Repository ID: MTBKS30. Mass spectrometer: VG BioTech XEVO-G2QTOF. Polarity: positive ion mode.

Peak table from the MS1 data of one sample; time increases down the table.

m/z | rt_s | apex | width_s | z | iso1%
139.038 | 127 | 5.4e2 | 9 | - | -
209.043 | 127 | 4.6e2 | 6 | - | -
603.208 | 127 | 3.2e2 | 5 | - | -
365.147 | 127 | 2.7e2 | 2 | - | -
129.140 | 127 | 1.5e2 | 7 | - | -
390.144 | 127 | 1.4e2 | 6 | - | -
202.953 | 127 | 1.4e2 | 8 | - | -
131.071 | 127 | 1.2e2 | 7 | - | -
121.027 | 127 | 1.1e2 | 6 | - | -
467.051 | 127 | 3.8e2 | 8 | - | -
130.968 | 127 | 3.5e2 | 4 | - | -
169.050 | 127 | 3.5e2 | 5 | - | -
301.143 | 127 | 2.7e2 | 6 | - | -
361.142 | 127 | 1.8e2 | 5 | - | -
141.049 | 127 | 1.2e2 | 8 | - | -
110.024 | 127 | 1.1e2 | 7 | - | -
293.120 | 128 | 4.3e2 | 8 | - | -
474.097 | 128 | 2.5e2 | 7 | - | -
167.017 | 128 | 1.7e2 | 5 | - | -
271.073 | 128 | 1.6e2 | 9 | - | -
151.034 | 128 | 1.6e2 | 9 | - | -
111.018 | 128 | 1.3e2 | 6 | - | -
150.071 | 128 | 1.3e2 | 4 | - | -
349.088 | 128 | 1.3e2 | 7 | - | -
277.080 | 128 | 1.1e2 | 11 | - | -
411.077 | 130 | 3.8e2 | 6 | - | -
147.065 | 130 | 3.6e2 | 9 | - | -
371.100 | 130 | 3.2e2 | 6 | - | -
111.043 | 130 | 2.6e2 | 7 | - | -
458.152 | 130 | 1.7e2 | 7 | - | -
401.150 | 130 | 1.5e2 | 12 | - | -
135.043 | 130 | 1.4e2 | 6 | - | -
345.142 | 130 | 1.2e2 | 7 | - | -
400.141 | 131 | 5.4e2 | 9 | - | -
371.094 | 131 | 2.7e2 | 6 | - | -
488.175 | 131 | 2.5e2 | 6 | - | -
145.029 | 131 | 1.7e2 | 8 | - | -
309.095 | 131 | 1.3e2 | 12 | - | -
185.577 | 131 | 1.3e2 | 8 | - | -
113.961 | 131 | 1.2e2 | 5 | - | -
89.106 | 132 | 2.0e2 | 3 | - | -
162.572 | 132 | 1.3e2 | 6 | - | -
178.049 | 133 | 5.1e2 | 5 | - | -
458.165 | 134 | 3.2e2 | 8 | - | -
277.602 | 134 | 1.7e2 | 3 | - | -
428.208 | 134 | 1.7e2 | 4 | - | -
190.046 | 134 | 1.3e2 | 8 | - | -
373.113 | 135 | 4.8e2 | 8 | - | -
171.064 | 135 | 3.5e2 | 3 | - | -
307.130 | 135 | 3.2e2 | 9 | - | -
125.567 | 135 | 1.8e2 | 4 | - | -
293.098 | 135 | 1.2e2 | 10 | - | -
167.070 | 135 | 3.8e2 | 6 | - | -
149.059 | 135 | 3.6e2 | 4 | - | -
608.178 | 135 | 3.2e2 | 5 | - | -
474.104 | 135 | 1.7e2 | 8 | - | -
828.206 | 136 | 5.2e2 | 11 | - | -
138.090 | 136 | 3.7e2 | 5 | - | -
157.049 | 136 | 3.3e2 | 11 | - | -
245.093 | 136 | 2.6e2 | 9 | - | -
202.949 | 136 | 1.8e2 | 9 | - | -
127.040 | 136 | 1.8e2 | 11 | - | -
829.198 | 136 | 1.7e2 | 11 | - | -
145.049 | 136 | 1.2e2 | 5 | - | -
137.060 | 138 | 2.5e2 | 8 | - | -
111.020 | 138 | 2.5e2 | 5 | - | -
261.089 | 138 | 2.3e2 | 7 | - | -
343.128 | 138 | 1.9e2 | 7 | - | -
514.106 | 138 | 1.8e2 | 7 | - | -
455.654 | 139 | 3.1e2 | 10 | - | -
289.079 | 139 | 3.0e2 | 7 | - | -
604.217 | 139 | 2.5e2 | 12 | - | -
261.582 | 141 | 3.8e2 | 8 | - | -
307.111 | 141 | 3.7e2 | 7 | - | -
195.578 | 141 | 3.1e2 | 8 | - | -
481.161 | 141 | 2.8e2 | 9 | - | -
115.086 | 141 | 2.5e2 | 13 | - | -
620.257 | 141 | 1.9e2 | 8 | - | -
175.090 | 141 | 1.2e2 | 8 | - | -
162.572 | 142 | 5.2e2 | 3 | - | -
285.602 | 142 | 5.1e2 | 9 | - | -
221.092 | 142 | 4.5e2 | 7 | - | -
305.061 | 142 | 4.4e2 | 9 | - | -
603.210 | 142 | 3.9e2 | 5 | - | -
145.060 | 142 | 3.8e2 | 5 | - | -
554.192 | 142 | 3.3e2 | 7 | - | -
195.066 | 142 | 3.1e2 | 11 | - | -
182.083 | 142 | 1.8e2 | 14 | - | -
321.145 | 142 | 1.4e2 | 8 | - | -
158.117 | 143 | 2.5e2 | 4 | - | -
607.252 | 143 | 1.9e2 | 9 | - | -
828.228 | 143 | 1.3e2 | 12 | - | -
139.037 | 144 | 3.5e2 | 5 | - | -
355.147 | 146 | 5.3e2 | 8 | - | -
265.118 | 146 | 4.2e2 | 7 | - | -
141.958 | 146 | 4.0e2 | 22 | - | -
89.107 | 146 | 2.3e2 | 6 | - | -
232.100 | 147 | 2.6e2 | 7 | - | -
167.070 | 148 | 2.3e2 | 3 | - | -
371.092 | 148 | 1.5e2 | 10 | - | -
